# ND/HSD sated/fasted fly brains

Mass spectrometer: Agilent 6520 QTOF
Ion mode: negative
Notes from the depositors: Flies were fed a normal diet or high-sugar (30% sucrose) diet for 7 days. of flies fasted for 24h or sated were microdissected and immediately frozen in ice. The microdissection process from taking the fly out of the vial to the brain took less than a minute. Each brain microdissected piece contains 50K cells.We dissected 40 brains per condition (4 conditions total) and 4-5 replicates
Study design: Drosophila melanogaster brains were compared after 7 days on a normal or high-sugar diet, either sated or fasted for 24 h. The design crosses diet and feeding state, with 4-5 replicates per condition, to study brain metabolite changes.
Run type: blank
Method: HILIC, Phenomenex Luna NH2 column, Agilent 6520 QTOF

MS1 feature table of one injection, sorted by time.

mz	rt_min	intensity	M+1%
129.092	2.46	7.4e2	-
384.313	2.46	6.0e2	-
135.045	2.46	5.6e2	-
134.973	2.47	1.1e3	-
150.985	2.47	1.1e3	-
112.985	2.47	6.6e2	-
372.870	2.47	6.1e2	-
374.842	2.49	1.2e3	-
354.858	2.49	1.2e3	-
452.813	2.49	1.1e3	-
188.969	2.49	1.1e3	-
177.042	2.49	1.0e3	-
855.980	2.49	9.0e2	-
430.826	2.49	8.3e2	-
1042.043	2.49	8.3e2	-
129.055	2.49	6.2e2	-
1008.024	2.49	5.7e2	-
90.986	2.49	5.7e2	-
291.108	2.49	5.5e2	-
590.759	2.49	5.4e2	-
436.819	2.49	5.4e2	-
984.996	2.49	5.2e2	-
216.918	2.49	5.2e2	-
285.045	2.51	1.2e3	-
1031.974	2.51	1.1e3	44
198.952	2.51	1.0e3	-
827.985	2.51	9.9e2	-
345.016	2.51	7.8e2	-
337.895	2.51	7.5e2	-
490.789	2.51	6.7e2	-
312.984	2.51	6.2e2	-
372.867	2.51	5.7e2	-
896.024	2.51	5.4e2	-
330.991	2.51	5.3e2	-
234.922	2.52	1.2e3	-
138.938	2.52	1.2e3	-
187.973	2.52	1.1e3	-
137.937	2.52	1.1e3	-
469.226	2.52	8.3e2	-
209.071	2.52	8.0e2	-
254.955	2.52	7.8e2	-
436.284	2.52	7.1e2	-
376.845	2.52	5.2e2	-
1031.981	2.54	1.0e3	49
353.854	2.54	8.2e2	-
414.834	2.54	7.5e2	-
512.783	2.54	6.8e2	-
332.884	2.54	6.6e2	-
481.232	2.54	6.5e2	-
581.955	2.54	5.9e2	-
358.880	2.56	1.1e3	-
940.002	2.56	1.0e3	-
866.005	2.56	9.0e2	-
807.991	2.56	8.8e2	-
302.268	2.56	8.6e2	-
963.007	2.56	6.1e2	-
1036.060	2.56	6.0e2	-
281.249	2.57	6.0e2	-
605.997	2.57	5.8e2	-
249.158	2.59	6.1e2	-
185.155	2.59	6.0e2	-
395.196	2.59	6.0e2	-
271.157	2.61	1.2e3	-
261.061	2.61	9.6e2	-
397.109	2.61	8.0e2	-
380.893	2.61	6.6e2	-
1003.923	2.61	5.8e2	-
227.200	2.62	1.2e3	-
543.271	2.62	8.1e2	-
138.019	2.62	7.1e2	-
305.084	2.62	7.0e2	-
527.270	2.62	6.1e2	-
1010.028	2.62	5.8e2	-
319.152	2.62	5.2e2	-
199.170	2.64	8.8e2	-
994.029	2.64	6.4e2	-
386.820	2.66	6.2e2	-
354.851	2.67	7.2e2	-
358.882	2.69	5.3e2	-
435.083	2.71	6.7e2	-
270.881	2.72	1.2e3	-
119.976	2.72	5.2e2	-
417.074	2.74	6.8e2	-
352.851	2.74	6.0e2	-
122.967	2.76	7.2e2	-
272.881	2.76	6.3e2	-
212.912	2.79	6.6e2	-
386.816	2.79	5.4e2	-
261.057	2.81	6.9e2	-
94.981	2.81	6.5e2	-
185.154	2.81	5.3e2	-
114.925	2.82	7.5e2	-
352.855	2.86	6.3e2	-
254.959	2.87	8.5e2	-
265.146	2.89	5.4e2	-
714.508	2.91	8.6e2	-
233.923	2.92	1.0e3	-
241.216	2.94	5.8e2	-
254.903	2.97	9.1e2	-
807.989	3.01	5.8e2	-
193.056	3.02	8.0e2	-
312.905	3.02	7.1e2	-
212.913	3.04	8.3e2	-
199.171	3.06	8.9e2	-
330.916	3.06	5.7e2	-
253.018	3.06	5.7e2	-
396.854	3.06	5.4e2	-
358.879	3.07	8.7e2	-
230.913	3.07	6.0e2	-
195.034	3.07	5.6e2	-
687.545	3.09	9.7e2	-
261.055	3.11	1.0e3	-
265.150	3.11	7.8e2	-
706.998	3.11	7.0e2	-
152.935	3.11	6.9e2	-
335.901	3.11	6.0e2	-
209.935	3.11	5.6e2	-
119.976	3.12	5.5e2	-
435.085	3.16	8.5e2	-
417.074	3.16	7.6e2	-
288.908	3.17	1.2e3	-
337.900	3.19	5.9e2	-
214.913	3.22	9.5e2	-
235.180	3.22	9.3e2	-
256.236	3.22	6.4e2	-
263.041	3.24	6.1e2	-
294.890	3.24	5.2e2	-
234.921	3.29	1.1e3	-
335.901	3.31	5.4e2	-
138.943	3.32	7.8e2	-
204.913	3.32	6.7e2	-
158.126	3.32	5.3e2	-
253.018	3.32	5.2e2	-
152.932	3.34	8.3e2	-
958.964	3.37	5.7e2	-
150.935	3.41	8.9e2	-
209.068	3.42	7.4e2	-
310.900	3.44	7.9e2	-
212.908	3.44	5.3e2	-
352.853	3.46	7.5e2	-
214.911	3.46	7.3e2	-
271.084	3.46	5.2e2	-
285.046	3.47	1.1e3	-
254.957	3.47	9.1e2	-
129.091	3.47	7.5e2	-
212.075	3.47	7.4e2	-
209.933	3.47	5.6e2	-
1031.980	3.47	5.5e2	-
358.877	3.51	6.9e2	-
253.019	3.52	9.2e2	-
335.897	3.52	7.0e2	-
150.936	3.56	7.1e2	-
152.934	3.56	6.8e2	-
727.994	3.61	5.7e2	-
386.818	3.61	5.5e2	-
388.811	3.64	5.4e2	-
330.978	3.66	5.8e2	-
288.908	3.67	1.3e3	-
214.914	3.67	8.5e2	-
177.038	3.67	8.5e2	-
287.912	3.67	5.4e2	-
352.859	3.69	6.0e2	-
286.103	3.69	5.6e2	-
1031.989	3.71	5.2e2	-
176.929	3.72	1.2e3	-
254.904	3.72	9.6e2	-
257.923	3.74	6.5e2	-
312.901	3.76	7.8e2	-
265.146	3.76	6.4e2	-
150.941	3.79	6.7e2	-
281.251	3.79	5.6e2	-
275.106	3.81	5.6e2	-
293.174	3.82	5.8e2	-
185.152	3.82	5.6e2	-
706.999	3.82	5.4e2	-
227.202	3.84	9.1e2	-
214.907	3.86	5.5e2	-
654.302	3.87	1.2e3	-
177.042	3.87	7.9e2	-
352.856	3.87	7.6e2	-
152.936	3.87	7.3e2	-
358.875	3.87	6.3e2	-
177.038	3.89	8.5e2	-
673.167	3.89	6.8e2	-
214.912	3.91	7.6e2	-
354.851	3.91	6.0e2	-
1042.042	3.92	8.7e2	-
253.021	3.92	6.2e2	-
807.989	3.92	5.7e2	-
256.236	3.92	5.7e2	-
321.212	3.94	5.8e2	-
225.078	3.96	5.7e2	-
307.195	3.96	5.3e2	-
209.066	3.97	6.9e2	-
335.899	3.99	6.6e2	-
390.812	3.99	5.3e2	-
275.102	4.01	5.3e2	-
1034.988	4.02	5.2e2	-
250.145	4.04	7.0e2	-
358.877	4.04	5.5e2	-
388.816	4.04	5.4e2	-
691.982	4.06	8.9e2	-
368.978	4.06	8.8e2	-
254.904	4.06	8.2e2	-
227.200	4.06	7.1e2	-
129.091	4.11	5.6e2	-
256.236	4.12	5.4e2	-
199.170	4.14	8.2e2	-
234.921	4.16	8.1e2	-
352.849	4.16	6.2e2	-
417.076	4.16	5.9e2	-
132.938	4.17	1.2e3	-
230.916	4.17	6.9e2	-
312.903	4.17	6.3e2	-
272.881	4.17	5.3e2	-
261.059	4.19	6.5e2	-
279.161	4.19	5.2e2	-
253.020	4.21	7.8e2	-
152.934	4.21	7.0e2	-
285.046	4.22	1.1e3	-
263.043	4.22	6.2e2	-
435.085	4.22	5.9e2	-
309.175	4.22	5.4e2	-
314.903	4.22	5.2e2	-
176.928	4.24	7.8e2	-
335.902	4.27	5.5e2	-
233.920	4.29	1.1e3	-
340.203	4.32	6.8e2	-
381.373	4.34	5.3e2	-
352.856	4.36	6.7e2	-
310.897	4.37	7.5e2	-
204.914	4.39	5.5e2	-
234.922	4.41	1.2e3	-
138.940	4.41	1.2e3	-
192.905	4.41	8.0e2	-
186.973	4.41	5.7e2	-
367.354	4.42	6.3e2	-
499.147	4.44	1.1e3	-
212.914	4.46	6.7e2	-
212.076	4.46	5.7e2	-
297.150	4.49	1.1e3	-
177.038	4.49	1.1e3	-
204.911	4.51	6.3e2	-
122.967	4.52	5.8e2	-
119.976	4.52	5.2e2	-
432.277	4.56	1.1e3	-
188.937	4.56	5.2e2	-
485.135	4.57	9.7e2	-
235.180	4.57	8.6e2	-
312.171	4.59	1.1e3	-
227.201	4.59	8.2e2	-
186.974	4.59	7.1e2	-
196.901	4.59	5.4e2	-
727.990	4.59	5.3e2	-
205.159	4.61	7.4e2	-
209.070	4.61	7.1e2	-
256.238	4.61	5.1e2	-
235.183	4.62	8.2e2	-
214.907	4.62	5.2e2	-
1015.983	4.67	1.3e3	-
807.995	4.67	9.7e2	-
114.927	4.67	5.2e2	-
212.910	4.69	6.2e2	-
209.933	4.71	5.5e2	-
235.180	4.72	7.3e2	-
354.854	4.72	5.5e2	-
121.030	4.76	8.9e2	-
287.910	4.76	6.5e2	-
330.909	4.76	5.3e2	-
174.060	4.77	6.1e2	-
138.944	4.81	7.8e2	-
257.923	4.81	5.6e2	-
333.132	4.81	5.4e2	-
176.930	4.82	1.2e3	-
150.937	4.82	9.5e2	-
212.914	4.82	5.7e2	-
337.898	4.84	7.0e2	-
312.903	4.84	6.7e2	-
352.850	4.86	6.1e2	-
212.071	4.86	5.2e2	-
212.074	4.87	7.1e2	-
188.939	4.91	5.7e2	-
233.045	4.92	1.3e3	-
435.087	4.92	6.5e2	-
241.214	4.94	6.0e2	-
120.040	4.97	6.9e2	-
214.910	4.99	7.3e2	-
254.904	5.01	1.0e3	-
186.973	5.01	8.5e2	-
358.880	5.01	8.1e2	-
235.181	5.02	1.1e3	-
352.854	5.02	7.9e2	-
185.154	5.02	5.3e2	-
281.250	5.04	6.4e2	-
129.091	5.07	6.9e2	-
337.901	5.07	6.0e2	-
209.934	5.07	5.8e2	-
199.168	5.09	9.1e2	-
121.027	5.11	8.2e2	-
379.250	5.11	5.9e2	-
249.028	5.12	1.2e3	-
958.973	5.12	9.0e2	-
807.988	5.12	5.4e2	-
177.040	5.14	9.4e2	-
287.909	5.14	6.2e2	-
174.058	5.14	5.8e2	-
386.819	5.14	5.5e2	-
253.021	5.16	7.2e2	-
312.906	5.16	5.8e2	-
358.881	5.19	7.8e2	-
152.935	5.22	7.2e2	-
325.019	5.22	5.6e2	-
135.971	5.24	6.8e2	-
358.875	5.24	5.4e2	-
807.995	5.27	8.9e2	-
281.248	5.27	8.8e2	-
706.994	5.27	7.1e2	-
253.019	5.27	6.0e2	-
134.972	5.29	1.2e3	-
254.957	5.29	8.0e2	-
119.974	5.29	7.8e2	-
193.053	5.31	1.2e3	-
254.902	5.31	1.0e3	-
121.031	5.31	7.5e2	-
310.895	5.31	6.1e2	-
330.912	5.31	5.5e2	-
463.108	5.32	9.8e2	-
212.911	5.32	8.0e2	-
137.935	5.32	5.3e2	-
233.923	5.34	1.3e3	-
176.928	5.34	1.2e3	-
285.048	5.36	7.8e2	-
186.970	5.36	5.5e2	-
310.901	5.37	8.4e2	-
727.994	5.37	5.7e2	-
173.077	5.37	5.3e2	-
269.247	5.39	1.2e3	-
463.113	5.39	1.0e3	-
196.903	5.39	6.2e2	-
312.901	5.39	6.0e2	-
338.895	5.39	5.5e2	-
249.024	5.41	1.2e3	-
335.901	5.41	5.9e2	-
180.990	5.41	5.6e2	-
214.911	5.44	7.5e2	-
198.957	5.44	6.5e2	-
188.937	5.47	6.1e2	-
390.813	5.47	5.4e2	-
265.146	5.49	7.0e2	-
209.935	5.49	6.4e2	-
150.937	5.52	6.5e2	-
205.158	5.54	6.1e2	-
212.916	5.56	5.6e2	-
358.875	5.61	5.6e2	-
263.043	5.61	5.4e2	-
352.859	5.64	7.2e2	-
119.975	5.64	6.2e2	-
234.923	5.67	1.1e3	-
253.217	5.67	5.6e2	-
358.881	5.69	6.0e2	-
188.938	5.71	5.9e2	-
177.041	5.72	1.1e3	-
214.914	5.72	7.8e2	-
212.914	5.72	7.7e2	-
253.020	5.72	6.6e2	-
706.993	5.72	5.6e2	-
209.068	5.74	8.6e2	-
129.092	5.76	7.4e2	-
727.991	5.76	6.2e2	-
119.977	5.77	6.5e2	-
129.089	5.77	6.4e2	-
230.917	5.77	5.4e2	-
152.935	5.81	6.5e2	-
235.180	5.84	9.7e2	-
138.943	5.84	8.0e2	-
261.057	5.84	7.7e2	-
152.933	5.84	6.6e2	-
330.912	5.84	6.0e2	-
358.882	5.86	8.9e2	-
199.170	5.86	7.5e2	-
177.040	5.92	8.2e2	-
254.905	5.96	1.1e3	-
188.935	5.96	7.6e2	-
337.895	5.96	6.2e2	-
285.045	5.97	8.9e2	-
120.041	5.97	7.7e2	-
253.018	5.97	6.9e2	-
174.058	5.97	6.1e2	-
216.919	5.99	7.0e2	-
138.939	6.01	1.0e3	-
310.895	6.02	6.2e2	-
1034.992	6.02	5.4e2	-
257.922	6.04	5.6e2	-
188.939	6.06	7.1e2	-
388.815	6.06	6.6e2	-
435.082	6.06	5.3e2	-
234.922	6.07	1.1e3	-
199.167	6.07	7.4e2	-
119.974	6.09	5.2e2	-
209.066	6.11	5.4e2	-
